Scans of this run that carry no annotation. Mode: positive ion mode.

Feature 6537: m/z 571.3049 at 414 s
180.088 | 100.0; 571.304 | 66.7; 86.093 | 33.3; 213.122 | 33.3; 213.130 | 33.3; 230.145 | 33.3; 371.211 | 33.3

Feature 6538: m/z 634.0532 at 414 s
523.010 | 100.0; 310.026 | 75.0; 328.028 | 75.0; 310.009 | 50.0; 328.043 | 50.0; 522.991 | 50.0; 634.051 | 50.0; 134.029 | 25.0; 216.977 | 25.0; 216.998 | 25.0; 226.079 | 25.0; 249.101 | 25.0; 280.095 | 25.0; 407.968 | 25.0

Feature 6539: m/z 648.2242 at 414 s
648.223 | 100.0; 386.177 | 25.1; 445.223 | 25.1

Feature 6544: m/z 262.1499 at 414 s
184.968 | 100.0; 115.087 | 66.7; 116.072 | 66.7; 175.120 | 66.7; 60.040 | 33.3; 70.066 | 33.3; 72.076 | 33.3; 86.096 | 33.3; 97.031 | 33.3; 112.040 | 33.3; 112.078 | 33.3; 112.086 | 33.3; 158.942 | 33.3

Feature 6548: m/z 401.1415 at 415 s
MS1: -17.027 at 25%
97.027 | 100.0; 136.054 | 100.0; 401.137 | 100.0; 102.051 | 50.0; 175.115 | 50.0; 250.080 | 50.0; 250.114 | 50.0; 252.084 | 50.0; 304.148 | 50.0

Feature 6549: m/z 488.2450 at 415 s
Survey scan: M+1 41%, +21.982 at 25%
488.245 | 100.0; 391.180 | 37.0; 227.116 | 18.5; 355.176 | 18.5; 470.219 | 18.5; 486.709 | 18.5

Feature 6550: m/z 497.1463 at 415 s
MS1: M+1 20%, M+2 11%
497.150 | 100.0; 279.035 | 4.5; 335.095 | 4.5; 479.128 | 4.5

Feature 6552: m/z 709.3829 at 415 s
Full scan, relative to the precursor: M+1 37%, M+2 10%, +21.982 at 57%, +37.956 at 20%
709.389 | 100.0; 86.100 | 3.2; 707.186 | 3.2

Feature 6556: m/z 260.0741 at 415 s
71.060 | 100.0; 70.063 | 66.7; 88.084 | 66.7; 106.114 | 66.7; 115.084 | 66.7; 127.010 | 66.7; 172.102 | 66.7; 203.150 | 66.7; 46.066 | 33.3; 84.044 | 33.3; 104.104 | 33.3; 116.070 | 33.3; 124.036 | 33.3; 128.027 | 33.3

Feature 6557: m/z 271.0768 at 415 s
70.062 | 100.0; 99.088 | 100.0; 152.064 | 100.0

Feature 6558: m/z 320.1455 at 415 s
72.076 | 100.0; 74.059 | 100.0; 120.062 | 100.0; 84.078 | 50.0; 130.078 | 50.0

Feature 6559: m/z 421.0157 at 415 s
421.011 | 100.0; 223.009 | 66.7; 244.993 | 66.7; 189.022 | 33.3; 254.986 | 33.3; 276.957 | 33.3

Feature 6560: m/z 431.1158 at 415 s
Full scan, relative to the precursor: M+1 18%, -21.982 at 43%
431.119 | 100.0; 129.104 | 26.2; 98.982 | 13.1; 130.112 | 13.1; 157.089 | 13.1; 187.124 | 13.1; 259.073 | 13.1

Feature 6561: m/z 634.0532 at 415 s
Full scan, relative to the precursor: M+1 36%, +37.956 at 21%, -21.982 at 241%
523.004 | 100.0; 634.044 | 37.8; 226.068 | 19.0; 134.031 | 9.5; 328.020 | 9.5; 389.980 | 9.5; 425.034 | 9.5; 616.026 | 9.5

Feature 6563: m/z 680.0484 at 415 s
350.988 | 100.0; 544.993 | 66.7; 136.061 | 33.3; 195.104 | 33.3; 374.024 | 33.3; 545.016 | 33.3; 636.070 | 33.3

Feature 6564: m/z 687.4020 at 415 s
70.072 | 100.0; 385.249 | 100.0; 435.724 | 50.0; 436.727 | 50.0; 481.262 | 50.0; 499.295 | 50.0; 540.250 | 50.0; 580.341 | 50.0; 598.353 | 50.0; 598.384 | 50.0; 624.962 | 50.0; 643.309 | 50.0

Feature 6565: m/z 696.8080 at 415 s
70.061 | 100.0; 527.732 | 100.0; 548.222 | 100.0; 548.275 | 100.0

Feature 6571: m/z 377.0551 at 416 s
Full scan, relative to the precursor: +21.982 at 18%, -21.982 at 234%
377.050 | 100.0; 233.011 | 58.3; 320.020 | 35.0; 167.036 | 23.3; 199.017 | 23.3; 200.042 | 23.3; 201.035 | 23.3; 256.996 | 23.3; 274.023 | 23.3; 274.042 | 23.3; 320.030 | 23.3; 177.033 | 11.7; 230.980 | 11.7; 250.091 | 11.7

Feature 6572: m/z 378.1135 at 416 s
294.084 | 100.0; 140.068 | 66.7; 188.084 | 66.7; 276.064 | 66.7; 294.063 | 66.7; 140.081 | 33.3; 152.066 | 33.3; 170.075 | 33.3; 177.093 | 33.3; 178.058 | 33.3; 188.073 | 33.3; 195.114 | 33.3; 222.996 | 33.3; 223.091 | 33.3

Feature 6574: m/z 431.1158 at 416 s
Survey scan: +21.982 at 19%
431.113 | 100.0; 129.094 | 20.1; 311.061 | 20.1

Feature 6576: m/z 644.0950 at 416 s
112.053 | 100.0; 227.025 | 49.6; 97.026 | 33.1; 227.048 | 33.1; 227.061 | 33.1; 321.059 | 33.1; 339.076 | 33.1; 177.108 | 16.5; 218.140 | 16.5; 403.042 | 16.5; 427.218 | 16.5; 459.271 | 16.5; 515.055 | 16.5

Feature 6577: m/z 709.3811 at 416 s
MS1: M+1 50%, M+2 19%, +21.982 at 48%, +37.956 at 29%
709.389 | 100.0; 709.303 | 18.8; 709.820 | 9.5; 709.105 | 4.8; 709.135 | 4.8; 709.239 | 4.8; 709.273 | 4.8

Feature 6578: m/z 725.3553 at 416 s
709.378 | 100.0; 642.679 | 50.0

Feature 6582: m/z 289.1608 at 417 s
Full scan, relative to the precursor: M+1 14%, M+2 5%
88.042 | 100.0; 175.122 | 100.0; 196.067 | 100.0; 83.082 | 50.0; 84.083 | 50.0; 87.051 | 50.0; 98.987 | 50.0; 115.086 | 50.0; 116.072 | 50.0; 186.909 | 50.0; 195.082 | 50.0

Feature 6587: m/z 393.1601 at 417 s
126.060 | 100.0; 173.053 | 59.4; 156.023 | 44.5; 204.081 | 44.5; 84.039 | 29.7; 110.025 | 29.7; 190.082 | 29.7; 87.052 | 14.8; 138.045 | 14.8; 168.063 | 14.8; 204.095 | 14.8; 216.020 | 14.8

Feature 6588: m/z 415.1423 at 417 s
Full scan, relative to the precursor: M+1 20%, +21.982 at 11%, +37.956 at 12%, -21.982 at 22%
295.105 | 100.0; 123.053 | 26.8; 212.075 | 21.4; 225.083 | 21.4; 398.112 | 21.4; 195.045 | 16.1; 226.064 | 16.1; 243.092 | 16.1; 278.076 | 16.1; 397.114 | 16.1; 397.134 | 16.1; 398.131 | 16.1; 119.098 | 10.7; 143.029 | 10.7

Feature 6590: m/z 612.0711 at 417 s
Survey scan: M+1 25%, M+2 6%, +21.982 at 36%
112.052 | 100.0; 289.027 | 8.3; 483.005 | 4.1; 483.027 | 4.1; 500.999 | 4.1; 501.037 | 4.1

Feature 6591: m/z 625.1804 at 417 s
625.187 | 100.0; 169.087 | 10.3; 369.197 | 10.3; 398.210 | 10.3; 514.048 | 10.3; 589.262 | 10.3; 589.770 | 10.3; 623.246 | 10.3

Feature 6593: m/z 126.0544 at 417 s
84.046 | 100.0

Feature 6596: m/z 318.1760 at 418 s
172.104 | 100.0; 70.065 | 66.7; 189.130 | 66.7; 198.982 | 66.7; 60.054 | 33.3; 124.937 | 33.3; 130.088 | 33.3; 136.064 | 33.3; 172.114 | 33.3; 213.124 | 33.3; 259.123 | 33.3

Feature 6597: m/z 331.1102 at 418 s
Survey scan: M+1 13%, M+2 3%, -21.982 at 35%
226.066 | 100.0; 286.093 | 75.0; 331.107 | 75.0; 128.028 | 50.0; 226.086 | 50.0; 244.075 | 50.0; 81.034 | 25.0; 126.046 | 25.0; 138.050 | 25.0; 143.027 | 25.0; 149.057 | 25.0; 226.047 | 25.0; 257.105 | 25.0; 269.102 | 25.0

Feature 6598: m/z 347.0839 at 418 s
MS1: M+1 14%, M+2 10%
213.997 | 100.0

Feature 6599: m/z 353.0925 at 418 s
104.005 | 100.0; 353.095 | 100.0; 104.985 | 50.0; 132.007 | 50.0; 146.016 | 50.0; 150.006 | 50.0; 224.003 | 50.0

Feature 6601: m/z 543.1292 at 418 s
543.128 | 100.0; 541.446 | 11.5

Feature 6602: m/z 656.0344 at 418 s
350.005 | 100.0; 350.028 | 100.0; 544.990 | 100.0; 545.003 | 100.0; 656.039 | 100.0; 226.071 | 50.0; 337.179 | 50.0

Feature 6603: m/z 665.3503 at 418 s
70.065 | 100.0; 429.036 | 100.0; 543.063 | 100.0

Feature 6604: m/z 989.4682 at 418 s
929.894 | 100.0

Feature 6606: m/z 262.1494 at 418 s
216.156 | 100.0; 60.045 | 66.7; 60.056 | 66.7; 158.096 | 66.7; 184.968 | 66.7; 184.981 | 66.7; 262.151 | 66.7; 60.060 | 33.3; 70.066 | 33.3; 86.099 | 33.3; 98.983 | 33.3; 115.086 | 33.3; 116.080 | 33.3; 130.097 | 33.3

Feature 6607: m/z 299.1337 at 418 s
124.084 | 100.0; 170.093 | 66.7; 105.113 | 33.3

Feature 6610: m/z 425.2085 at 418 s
70.067 | 100.0; 86.095 | 100.0; 162.946 | 100.0; 162.962 | 100.0; 233.090 | 100.0; 242.048 | 100.0; 304.067 | 100.0

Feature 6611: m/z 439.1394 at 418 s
277.100 | 100.0; 213.122 | 33.4; 277.065 | 33.4; 317.085 | 33.4

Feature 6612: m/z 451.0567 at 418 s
323.069 | 100.0; 353.079 | 100.0

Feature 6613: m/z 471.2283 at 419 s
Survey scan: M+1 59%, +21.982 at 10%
471.231 | 100.0; 414.208 | 20.4; 215.110 | 13.6; 384.136 | 13.6; 46.067 | 6.8; 70.061 | 6.8; 137.069 | 6.8; 197.097 | 6.8; 351.144 | 6.8; 411.002 | 6.8; 414.188 | 6.8

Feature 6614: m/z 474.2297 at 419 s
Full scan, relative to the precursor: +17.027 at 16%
70.066 | 100.0; 327.115 | 100.0; 387.174 | 100.0

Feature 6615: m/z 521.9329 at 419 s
129.099 | 100.0; 145.048 | 50.0; 215.094 | 50.0; 310.179 | 50.0

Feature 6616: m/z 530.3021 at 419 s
70.067 | 100.0; 136.048 | 100.0; 200.036 | 100.0; 282.142 | 100.0; 415.195 | 100.0; 513.261 | 100.0; 513.293 | 100.0

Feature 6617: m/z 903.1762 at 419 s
574.143 | 100.0; 574.096 | 60.0; 903.178 | 60.0; 136.064 | 40.0; 574.109 | 40.0; 574.156 | 40.0; 768.093 | 20.0

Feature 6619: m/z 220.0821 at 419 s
84.041 | 100.0; 85.046 | 100.0; 100.988 | 50.0; 157.069 | 50.0

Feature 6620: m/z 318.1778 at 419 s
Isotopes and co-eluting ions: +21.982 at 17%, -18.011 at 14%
172.106 | 100.0; 130.089 | 50.0; 155.082 | 50.0; 242.107 | 50.0; 273.161 | 50.0; 283.137 | 50.0; 70.059 | 25.0; 112.078 | 25.0; 124.940 | 25.0; 130.077 | 25.0; 154.058 | 25.0; 172.117 | 25.0; 189.115 | 25.0; 193.093 | 25.0

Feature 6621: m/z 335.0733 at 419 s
98.984 | 100.0; 203.062 | 66.7; 70.065 | 33.3; 82.066 | 33.3; 102.034 | 33.3; 157.061 | 33.3

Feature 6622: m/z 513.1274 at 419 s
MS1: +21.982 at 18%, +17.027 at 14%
231.046 | 100.0; 384.076 | 100.0; 206.041 | 75.0; 211.018 | 75.0; 384.100 | 75.0; 184.078 | 50.0; 206.053 | 50.0; 231.033 | 50.0; 133.086 | 25.0; 160.040 | 25.0; 177.024 | 25.0; 179.038 | 25.0; 231.020 | 25.0; 231.057 | 25.0

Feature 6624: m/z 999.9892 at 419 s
999.990 | 100.0; 568.185 | 33.2; 568.215 | 8.9; 401.236 | 4.4; 737.398 | 4.4; 759.363 | 4.4; 760.409 | 4.4; 844.940 | 4.4

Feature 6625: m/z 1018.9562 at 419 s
1000.026 | 100.0

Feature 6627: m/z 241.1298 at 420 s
110.075 | 100.0; 93.046 | 66.7; 95.067 | 66.7; 98.975 | 66.7; 156.081 | 66.7; 109.073 | 33.3; 126.102 | 33.3; 170.088 | 33.3

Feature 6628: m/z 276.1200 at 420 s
70.062 | 100.0; 44.049 | 66.7; 60.062 | 66.7; 84.042 | 66.7; 112.089 | 66.7; 46.061 | 33.3; 74.058 | 33.3; 97.024 | 33.3; 102.049 | 33.3; 103.052 | 33.3; 115.084 | 33.3; 130.044 | 33.3; 154.975 | 33.3; 157.096 | 33.3

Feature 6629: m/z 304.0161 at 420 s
198.980 | 100.0; 111.116 | 66.7; 124.939 | 66.7; 216.998 | 66.7; 112.078 | 33.3; 142.049 | 33.3; 143.031 | 33.3; 154.065 | 33.3; 166.093 | 33.3; 216.979 | 33.3

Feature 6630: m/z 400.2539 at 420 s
251.090 | 100.0; 102.060 | 60.0; 97.028 | 40.0; 129.101 | 40.0; 136.064 | 40.0; 137.061 | 40.0; 250.087 | 40.0; 250.105 | 40.0; 72.077 | 20.0; 98.025 | 20.0; 103.057 | 20.0; 129.114 | 20.0; 136.049 | 20.0; 226.989 | 20.0

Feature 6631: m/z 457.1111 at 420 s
439.115 | 100.0; 70.063 | 50.0; 120.077 | 50.0; 359.131 | 50.0; 439.127 | 50.0

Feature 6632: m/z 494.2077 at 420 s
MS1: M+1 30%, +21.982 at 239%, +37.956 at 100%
172.071 | 100.0; 256.101 | 100.0; 494.206 | 100.0; 87.054 | 50.0; 126.055 | 50.0; 257.082 | 50.0; 269.079 | 50.0; 273.130 | 50.0; 291.128 | 50.0; 293.068 | 50.0; 396.109 | 50.0; 397.148 | 50.0

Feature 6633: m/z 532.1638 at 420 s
70.063 | 100.0; 488.108 | 100.0

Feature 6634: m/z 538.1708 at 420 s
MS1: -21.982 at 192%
231.082 | 100.0; 494.134 | 100.0; 281.051 | 50.0; 283.054 | 50.0; 374.092 | 50.0; 374.108 | 50.0

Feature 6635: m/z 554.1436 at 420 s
510.108 | 100.0; 510.139 | 100.0; 390.061 | 66.7; 390.100 | 66.7; 244.971 | 33.3; 254.114 | 33.3; 505.263 | 33.3; 536.149 | 33.3

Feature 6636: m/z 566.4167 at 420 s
389.062 | 100.0

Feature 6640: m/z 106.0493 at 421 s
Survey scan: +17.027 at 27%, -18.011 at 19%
42.037 | 100.0

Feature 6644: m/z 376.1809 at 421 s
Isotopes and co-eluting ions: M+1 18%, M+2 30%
175.109 | 100.0; 175.122 | 100.0; 70.063 | 66.7; 60.052 | 33.3; 102.053 | 33.3; 114.105 | 33.3; 116.067 | 33.3; 158.078 | 33.3; 164.087 | 33.3; 174.071 | 33.3; 202.062 | 33.3; 247.138 | 33.3; 269.125 | 33.3

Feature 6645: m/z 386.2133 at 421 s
175.120 | 100.0; 70.065 | 66.7; 134.025 | 66.7; 136.056 | 66.7; 137.061 | 66.7; 258.070 | 33.3; 272.188 | 33.3; 369.183 | 33.3; 369.224 | 33.3

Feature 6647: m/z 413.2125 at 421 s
253.018 | 100.0; 110.067 | 66.7; 136.067 | 66.7; 249.095 | 66.7; 267.103 | 66.7; 84.077 | 33.3; 110.075 | 33.3; 136.054 | 33.3; 137.058 | 33.3; 159.048 | 33.3; 261.131 | 33.3; 266.157 | 33.3; 285.103 | 33.3

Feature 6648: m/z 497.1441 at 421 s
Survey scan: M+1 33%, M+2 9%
497.137 | 100.0; 249.101 | 18.9; 335.095 | 18.9; 342.053 | 18.9; 360.130 | 18.9; 479.220 | 18.9

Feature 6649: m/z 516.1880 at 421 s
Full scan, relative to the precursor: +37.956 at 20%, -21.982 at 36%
396.134 | 100.0; 415.124 | 100.0; 454.175 | 100.0

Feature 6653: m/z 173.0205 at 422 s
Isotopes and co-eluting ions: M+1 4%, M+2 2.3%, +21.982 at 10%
98.987 | 100.0

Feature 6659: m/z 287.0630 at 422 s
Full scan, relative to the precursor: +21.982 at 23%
140.001 | 100.0

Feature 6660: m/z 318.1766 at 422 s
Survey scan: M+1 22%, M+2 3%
112.086 | 100.0; 130.048 | 66.7; 172.106 | 66.7; 196.090 | 66.7; 198.980 | 66.7; 242.094 | 66.7; 70.060 | 33.3; 130.081 | 33.3; 179.083 | 33.3; 193.093 | 33.3; 223.122 | 33.3; 239.101 | 33.3; 259.141 | 33.3; 273.144 | 33.3

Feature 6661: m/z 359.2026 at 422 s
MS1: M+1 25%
116.073 | 100.0; 175.118 | 100.0; 359.205 | 100.0; 70.062 | 66.7; 115.088 | 66.7; 157.097 | 66.7; 185.086 | 66.7; 60.055 | 33.3; 130.048 | 33.3; 140.075 | 33.3; 143.083 | 33.3; 149.083 | 33.3; 184.074 | 33.3; 227.109 | 33.3

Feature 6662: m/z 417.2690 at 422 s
130.086 | 100.0; 189.155 | 100.0; 70.068 | 75.0; 153.106 | 75.0; 175.109 | 50.0; 175.128 | 50.0; 60.077 | 25.0; 71.063 | 25.0; 71.071 | 25.0; 86.089 | 25.0; 102.048 | 25.0; 112.044 | 25.0; 114.049 | 25.0; 141.106 | 25.0

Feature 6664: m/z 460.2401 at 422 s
129.105 | 100.0; 216.131 | 84.0; 460.244 | 50.4; 84.082 | 33.6; 119.084 | 33.6; 309.153 | 33.6; 198.112 | 16.8; 240.139 | 16.8; 267.144 | 16.8; 447.208 | 16.8

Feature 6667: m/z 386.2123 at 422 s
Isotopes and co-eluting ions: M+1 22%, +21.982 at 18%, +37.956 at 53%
175.120 | 100.0; 70.065 | 66.7; 255.150 | 66.7; 272.165 | 66.7; 369.216 | 66.7; 60.054 | 33.3; 98.061 | 33.3; 114.108 | 33.3; 134.025 | 33.3; 136.059 | 33.3; 137.063 | 33.3; 158.087 | 33.3; 254.123 | 33.3; 255.128 | 33.3

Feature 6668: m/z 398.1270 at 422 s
138.055 | 100.0; 110.075 | 66.7; 126.050 | 66.7; 186.085 | 66.7; 144.061 | 33.3; 238.131 | 33.3; 283.146 | 33.3

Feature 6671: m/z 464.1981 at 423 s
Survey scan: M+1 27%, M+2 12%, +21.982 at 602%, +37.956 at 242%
227.071 | 100.0; 244.086 | 100.0; 261.126 | 100.0; 126.049 | 66.7; 126.058 | 66.7; 147.079 | 66.7; 202.082 | 66.7; 464.199 | 66.7; 40.958 | 33.3; 84.046 | 33.3; 133.062 | 33.3; 156.069 | 33.3; 186.082 | 33.3; 198.091 | 33.3

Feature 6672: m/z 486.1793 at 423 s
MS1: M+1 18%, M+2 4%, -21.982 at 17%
366.141 | 100.0; 469.141 | 80.0; 266.066 | 60.0; 266.093 | 60.0; 358.130 | 60.0; 226.077 | 40.0; 349.095 | 40.0; 358.119 | 40.0; 468.176 | 40.0; 110.061 | 20.0; 123.049 | 20.0; 220.060 | 20.0; 243.092 | 20.0; 269.074 | 20.0

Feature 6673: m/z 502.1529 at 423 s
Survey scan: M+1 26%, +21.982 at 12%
502.150 | 100.0; 70.059 | 8.8; 259.071 | 8.8; 282.041 | 8.8; 290.012 | 8.8; 382.098 | 8.8; 486.160 | 8.8

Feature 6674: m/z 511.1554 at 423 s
511.155 | 100.0; 374.089 | 67.2; 291.063 | 33.6

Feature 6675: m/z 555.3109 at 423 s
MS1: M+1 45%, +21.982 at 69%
555.319 | 100.0; 329.225 | 93.7; 519.289 | 33.0; 161.123 | 22.0; 232.177 | 22.0; 324.150 | 22.0; 440.267 | 22.0; 70.063 | 11.0; 141.108 | 11.0; 227.099 | 11.0; 227.109 | 11.0; 297.187 | 11.0; 395.198 | 11.0; 537.239 | 11.0

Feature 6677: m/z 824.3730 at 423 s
317.158 | 100.0; 317.140 | 49.0; 215.081 | 32.7; 428.038 | 32.7; 159.055 | 16.3; 415.129 | 16.3

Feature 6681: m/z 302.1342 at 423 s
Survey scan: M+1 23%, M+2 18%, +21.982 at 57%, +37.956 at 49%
143.091 | 100.0; 86.063 | 80.0; 143.079 | 60.0; 70.061 | 40.0; 132.066 | 40.0; 245.123 | 40.0; 116.064 | 20.0

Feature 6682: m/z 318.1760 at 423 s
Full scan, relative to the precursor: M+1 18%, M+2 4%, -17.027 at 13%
130.089 | 100.0; 70.063 | 50.0; 112.083 | 50.0; 172.099 | 50.0; 198.966 | 50.0; 238.116 | 50.0; 242.098 | 50.0; 255.146 | 50.0; 110.067 | 25.0; 124.932 | 25.0; 155.080 | 25.0; 189.130 | 25.0; 193.085 | 25.0; 193.097 | 25.0

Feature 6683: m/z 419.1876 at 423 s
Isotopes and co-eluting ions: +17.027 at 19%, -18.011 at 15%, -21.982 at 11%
175.115 | 100.0; 419.182 | 100.0; 255.101 | 50.0; 70.062 | 25.0; 112.081 | 25.0; 115.084 | 25.0; 116.072 | 25.0; 149.018 | 25.0; 158.091 | 25.0; 212.103 | 25.0; 227.056 | 25.0; 273.109 | 25.0; 290.071 | 25.0; 371.165 | 25.0

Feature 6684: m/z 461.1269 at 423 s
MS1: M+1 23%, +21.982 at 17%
461.131 | 100.0; 139.022 | 9.4; 217.135 | 9.4; 259.062 | 9.4; 270.177 | 9.4; 310.157 | 9.4; 443.120 | 9.4

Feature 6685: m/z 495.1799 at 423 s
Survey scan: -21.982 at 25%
495.178 | 100.0; 358.122 | 67.6; 275.071 | 13.2; 375.125 | 13.2; 375.155 | 13.2; 211.149 | 6.6; 243.081 | 6.6; 243.099 | 6.6; 340.106 | 6.6; 357.003 | 6.6

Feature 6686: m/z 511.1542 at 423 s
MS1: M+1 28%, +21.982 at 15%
511.155 | 100.0; 374.095 | 28.0; 291.049 | 14.0; 374.065 | 14.0; 374.111 | 14.0; 495.174 | 14.0

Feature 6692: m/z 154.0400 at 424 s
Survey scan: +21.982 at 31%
57.046 | 100.0; 108.051 | 100.0

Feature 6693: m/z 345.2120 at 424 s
70.063 | 100.0; 114.060 | 50.0; 226.056 | 50.0; 244.162 | 50.0; 81.034 | 25.0; 84.053 | 25.0; 84.074 | 25.0; 129.104 | 25.0; 136.059 | 25.0; 144.063 | 25.0; 147.103 | 25.0; 185.075 | 25.0; 196.065 | 25.0; 213.103 | 25.0

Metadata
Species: Homo sapiens
Acquired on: ABI Sciex 6600 TripleTOF
Sample: material: Cultured cells; strain: PLC/PRF/5 (PLC) hepatocellular carcinoma cell line; genotype: circLARP2 knockout; chromatography: HILIC; ACQUITY UPLC BEH Amide (100 x 2.1mm,1.7um)
Title: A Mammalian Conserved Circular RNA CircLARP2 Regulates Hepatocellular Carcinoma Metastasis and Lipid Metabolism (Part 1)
